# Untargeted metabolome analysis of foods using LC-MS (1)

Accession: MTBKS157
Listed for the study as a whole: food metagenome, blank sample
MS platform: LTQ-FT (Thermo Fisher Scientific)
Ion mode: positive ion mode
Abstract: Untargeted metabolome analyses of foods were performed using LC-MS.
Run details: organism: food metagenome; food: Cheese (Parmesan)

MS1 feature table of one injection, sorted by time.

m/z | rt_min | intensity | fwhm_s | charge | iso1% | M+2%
530.736 | 38.63 | 2.9e5 | 13 | - | - | -
878.366 | 38.63 | 2.9e5 | 19 | - | - | -
571.331 | 38.66 | 1.1e6 | 22 | - | - | -
1276.881 | 38.66 | 7.4e5 | 17 | - | - | -
618.440 | 38.66 | 7.4e5 | 30 | - | - | -
958.162 | 38.66 | 7.1e5 | 17 | - | - | -
647.699 | 38.66 | 5.0e5 | 13 | - | - | -
742.829 | 38.66 | 4.9e5 | 22 | - | - | -
674.479 | 38.66 | 4.6e5 | 35 | - | - | -
927.615 | 38.66 | 4.5e5 | 30 | - | - | -
638.608 | 38.66 | 4.1e5 | 15 | 3 | 102 | -
832.899 | 38.66 | 3.5e5 | 34 | - | - | -
1277.211 | 38.66 | 3.0e5 | 12 | - | - | -
729.037 | 38.66 | 3.0e5 | 22 | - | - | -
583.330 | 38.66 | 2.9e5 | 25 | - | - | -
619.192 | 38.66 | 2.9e5 | 35 | - | - | -
1059.550 | 38.66 | 2.8e5 | 18 | - | - | -
790.329 | 38.66 | 2.6e5 | 13 | - | - | -
674.571 | 38.69 | 1.4e6 | 18 | - | - | -
1235.878 | 38.69 | 8.2e5 | 18 | 3 | 308 | -
742.729 | 38.69 | 8.1e5 | 25 | - | - | -
647.921 | 38.69 | 6.7e5 | 30 | - | - | -
647.811 | 38.69 | 5.4e5 | 12 | - | - | -
530.307 | 38.69 | 5.3e5 | 13 | - | - | -
1276.212 | 38.69 | 5.2e5 | 17 | 2 | 154 | -
638.775 | 38.69 | 4.4e5 | 17 | - | - | -
1069.902 | 38.69 | 3.6e5 | 20 | - | - | -
1060.611 | 38.72 | 9.4e5 | 24 | - | - | -
571.486 | 38.72 | 4.9e5 | 12 | - | - | -
583.130 | 38.72 | 3.8e5 | 29 | - | - | -
936.413 | 38.72 | 3.3e5 | 25 | - | - | -
1070.188 | 38.72 | 3.2e5 | 15 | - | - | -
1059.695 | 38.72 | 3.2e5 | 25 | - | - | -
1059.980 | 38.72 | 2.9e5 | 32 | - | - | -
655.874 | 38.72 | 2.8e5 | 25 | - | - | -
825.251 | 38.75 | 5.8e5 | 8 | - | - | -
530.450 | 38.75 | 5.5e5 | 8 | - | - | -
619.107 | 38.75 | 4.3e5 | 8 | - | - | -
824.552 | 38.75 | 3.7e5 | 34 | - | - | -
936.290 | 38.75 | 3.5e5 | 17 | - | - | -
832.613 | 38.75 | 3.3e5 | 29 | - | - | -
1059.321 | 38.77 | 5.0e5 | 32 | - | - | -
825.256 | 38.77 | 4.9e5 | 17 | - | - | -
530.521 | 38.77 | 4.6e5 | 34 | - | - | -
971.213 | 38.77 | 4.4e5 | 29 | - | - | -
749.332 | 38.77 | 3.4e5 | 15 | - | - | -
825.365 | 38.77 | 3.2e5 | 7 | - | - | -
832.368 | 38.77 | 3.1e5 | 18 | - | - | -
571.177 | 38.80 | 1.4e6 | 15 | - | - | -
1198.857 | 38.80 | 6.1e5 | 17 | - | - | -
936.536 | 38.80 | 4.7e5 | 18 | - | - | -
928.890 | 38.80 | 3.0e5 | 18 | - | - | -
936.165 | 38.80 | 2.8e5 | 22 | - | - | -
1061.443 | 38.83 | 3.9e5 | 10 | - | - | -
655.974 | 38.83 | 3.6e5 | 15 | - | - | -
825.791 | 38.83 | 3.5e5 | 8 | - | - | -
648.032 | 38.83 | 3.1e5 | 37 | - | - | -
553.395 | 38.86 | 6.2e5 | 12 | - | - | -
932.671 | 38.86 | 5.3e5 | 22 | - | - | -
899.516 | 38.86 | 5.2e5 | 7 | - | - | -
656.075 | 38.86 | 3.6e5 | 18 | - | - | -
514.082 | 38.86 | 3.5e5 | 24 | - | - | -
1061.732 | 38.86 | 3.3e5 | 12 | - | - | -
816.715 | 38.86 | 3.2e5 | 29 | - | - | -
728.750 | 38.86 | 3.2e5 | 8 | - | - | -
1088.117 | 38.86 | 3.0e5 | 30 | - | - | -
530.450 | 38.86 | 2.7e5 | 12 | - | - | -
676.012 | 38.86 | 2.6e5 | 7 | - | - | -
1197.687 | 38.89 | 7.6e5 | 19 | 3 | 327 | -
932.816 | 38.89 | 6.0e5 | 27 | - | - | -
741.826 | 38.89 | 5.1e5 | 30 | - | - | -
728.912 | 38.89 | 4.3e5 | 37 | - | - | -
653.272 | 38.89 | 4.0e5 | 20 | - | - | -
826.016 | 38.89 | 3.4e5 | 8 | - | - | -
816.086 | 38.89 | 3.4e5 | 19 | - | - | -
1199.024 | 38.89 | 3.2e5 | 24 | - | - | -
653.648 | 38.89 | 3.1e5 | 34 | - | - | -
1087.949 | 38.89 | 2.8e5 | 27 | 3 | 121 | -
718.912 | 38.91 | 8.0e5 | 20 | - | - | -
553.704 | 38.91 | 7.1e5 | 14 | - | - | -
816.338 | 38.91 | 5.7e5 | 19 | - | - | -
725.856 | 38.91 | 4.2e5 | 27 | 3 | 112 | -
600.014 | 38.91 | 3.8e5 | 27 | - | - | -
799.093 | 38.91 | 3.6e5 | 32 | - | - | -
513.580 | 38.91 | 3.2e5 | 24 | - | - | -
1437.429 | 38.91 | 2.8e5 | 25 | - | - | -
933.245 | 38.91 | 2.8e5 | 42 | - | - | -
819.593 | 38.91 | 2.6e5 | 25 | - | - | -
1197.855 | 38.94 | 1.3e6 | 30 | 3 | 183 | -
719.815 | 38.94 | 1.2e6 | 20 | - | - | -
799.682 | 38.94 | 1.2e6 | 27 | - | - | -
553.627 | 38.94 | 1.1e6 | 8 | - | - | -
899.518 | 38.94 | 9.6e5 | 25 | - | - | -
599.345 | 38.94 | 9.0e5 | 20 | - | - | -
654.377 | 38.94 | 8.7e5 | 30 | - | - | -
553.473 | 38.94 | 8.2e5 | 12 | - | - | -
690.501 | 38.94 | 5.8e5 | 19 | - | - | -
613.778 | 38.94 | 5.3e5 | 34 | - | - | -
789.142 | 38.94 | 4.5e5 | 25 | - | - | -
933.101 | 38.94 | 4.2e5 | 25 | - | - | -
932.528 | 38.94 | 4.0e5 | 10 | - | - | -
449.383 | 38.94 | 3.3e5 | 27 | - | - | -
1027.106 | 38.94 | 3.3e5 | 27 | - | - | -
728.971 | 38.94 | 2.9e5 | 17 | - | - | -
552.401 | 38.94 | 2.8e5 | 42 | - | - | -
399.619 | 38.94 | 2.8e5 | 25 | - | - | -
656.176 | 38.94 | 2.7e5 | 14 | - | - | -
449.508 | 38.94 | 2.6e5 | 20 | - | - | -
750.202 | 38.97 | 5.3e5 | 91 | - | - | -
816.588 | 38.97 | 5.1e5 | 17 | - | - | -
725.633 | 38.97 | 4.7e5 | 15 | 3 | 112 | -
728.636 | 38.97 | 4.5e5 | 8 | - | - | -
673.216 | 38.97 | 4.3e5 | 93 | - | - | -
1127.636 | 38.97 | 4.1e5 | 91 | - | - | -
839.475 | 38.97 | 4.1e5 | 12 | - | - | -
1122.350 | 38.97 | 4.0e5 | 94 | - | - | -
1060.617 | 38.97 | 3.9e5 | 12 | - | - | -
553.936 | 38.97 | 3.7e5 | 10 | - | - | -
1437.828 | 38.97 | 3.4e5 | 15 | - | - | -
929.013 | 38.97 | 3.2e5 | 24 | - | - | -
860.938 | 38.97 | 3.1e5 | 25 | 2 | 94 | -
653.370 | 38.97 | 3.1e5 | 32 | - | - | -
394.579 | 38.97 | 2.9e5 | 39 | - | - | -
933.386 | 38.97 | 2.9e5 | 24 | - | - | -
424.931 | 38.97 | 2.8e5 | 22 | - | - | -
1088.447 | 38.97 | 2.8e5 | 27 | - | - | -
898.391 | 39.00 | 7.3e5 | 25 | - | - | -
919.920 | 39.00 | 6.7e5 | 15 | - | - | -
654.466 | 39.00 | 6.2e5 | 25 | - | - | -
719.915 | 39.00 | 5.7e5 | 25 | - | - | -
932.957 | 39.00 | 5.6e5 | 20 | - | - | -
725.746 | 39.00 | 5.5e5 | 15 | - | - | -
816.213 | 39.00 | 5.1e5 | 29 | - | - | -
699.897 | 39.00 | 4.8e5 | 15 | 3 | 72 | -
690.513 | 39.00 | 4.7e5 | 25 | - | - | -
553.319 | 39.00 | 4.5e5 | 12 | - | - | -
898.849 | 39.00 | 4.2e5 | 27 | - | - | -
748.638 | 39.00 | 4.2e5 | 93 | - | - | -
600.056 | 39.00 | 4.1e5 | 12 | - | - | -
653.170 | 39.00 | 4.0e5 | 24 | 1 | 59 | -
552.414 | 39.00 | 3.1e5 | 20 | - | - | -
1437.630 | 39.00 | 3.1e5 | 15 | - | - | -
424.937 | 39.00 | 2.6e5 | 30 | - | - | -
553.474 | 39.03 | 1.1e6 | 7 | - | - | -
825.918 | 39.03 | 1.0e6 | 27 | - | - | -
1150.153 | 39.03 | 9.5e5 | 12 | 2 | 77 | -
658.232 | 39.03 | 7.8e5 | 13 | - | - | -
553.781 | 39.03 | 6.7e5 | 8 | - | - | -
826.253 | 39.03 | 6.0e5 | 24 | - | - | -
553.397 | 39.03 | 5.8e5 | 13 | - | - | -
1026.590 | 39.03 | 5.0e5 | 25 | - | - | -
699.731 | 39.03 | 4.2e5 | 13 | 3 | 129 | -
514.011 | 39.03 | 4.2e5 | 24 | - | - | -
1062.326 | 39.03 | 3.9e5 | 10 | - | - | -
619.109 | 39.03 | 3.6e5 | 29 | - | - | -
514.226 | 39.03 | 3.6e5 | 15 | - | - | -
600.200 | 39.03 | 3.5e5 | 17 | - | - | -
789.157 | 39.03 | 3.5e5 | 34 | - | - | -
839.878 | 39.03 | 3.3e5 | 17 | - | - | -
571.561 | 39.03 | 3.2e5 | 17 | - | - | -
700.143 | 39.03 | 3.1e5 | 29 | - | - | -
449.446 | 39.03 | 3.0e5 | 22 | - | - | -
279.171 | 39.03 | 2.7e5 | 10 | - | - | -
653.900 | 39.03 | 2.6e5 | 25 | - | - | -
618.440 | 39.03 | 2.6e5 | 30 | - | - | -
920.923 | 39.06 | 1.0e6 | 12 | - | - | -
657.372 | 39.06 | 9.6e5 | 13 | 1 | 47 | -
1149.898 | 39.06 | 8.8e5 | 10 | 2 | 103 | -
929.531 | 39.06 | 8.0e5 | 10 | - | - | -
798.681 | 39.06 | 6.2e5 | 22 | - | - | -
575.327 | 39.06 | 5.7e5 | 12 | - | - | -
654.470 | 39.06 | 5.3e5 | 24 | - | - | -
613.802 | 39.06 | 4.4e5 | 12 | - | - | -
690.524 | 39.06 | 4.3e5 | 25 | - | - | -
807.290 | 39.06 | 4.2e5 | 12 | 3 | 110 | -
839.677 | 39.06 | 3.7e5 | 15 | - | - | -
1149.650 | 39.06 | 3.7e5 | 12 | - | - | -
899.100 | 39.06 | 3.4e5 | 24 | - | - | -
692.392 | 39.06 | 2.9e5 | 15 | - | - | -
552.425 | 39.06 | 2.8e5 | 24 | - | - | -
653.739 | 39.08 | 1.5e6 | 25 | - | - | -
575.453 | 39.08 | 1.2e6 | 15 | 2 | 91 | -
553.627 | 39.08 | 1.2e6 | 10 | - | - | -
575.828 | 39.08 | 1.1e6 | 15 | - | - | -
929.157 | 39.08 | 1.1e6 | 25 | - | - | -
599.929 | 39.08 | 6.7e5 | 27 | - | - | -
626.379 | 39.08 | 6.4e5 | 12 | 2 | 62 | -
816.465 | 39.08 | 6.4e5 | 20 | - | - | -
899.643 | 39.08 | 6.2e5 | 24 | - | - | -
743.326 | 39.08 | 5.0e5 | 19 | 2 | 51 | -
613.788 | 39.08 | 4.7e5 | 32 | - | - | -
806.906 | 39.08 | 4.5e5 | 17 | - | - | -
807.452 | 39.08 | 4.1e5 | 7 | 3 | 133 | -
511.624 | 39.08 | 4.1e5 | 10 | - | - | -
692.250 | 39.08 | 3.9e5 | 10 | - | - | -
599.912 | 39.08 | 3.6e5 | 20 | - | - | -
907.770 | 39.08 | 3.5e5 | 17 | - | - | -
817.089 | 39.08 | 3.0e5 | 10 | - | - | -
884.750 | 39.08 | 2.7e5 | 24 | - | - | -
929.407 | 39.11 | 8.5e5 | 27 | - | - | -
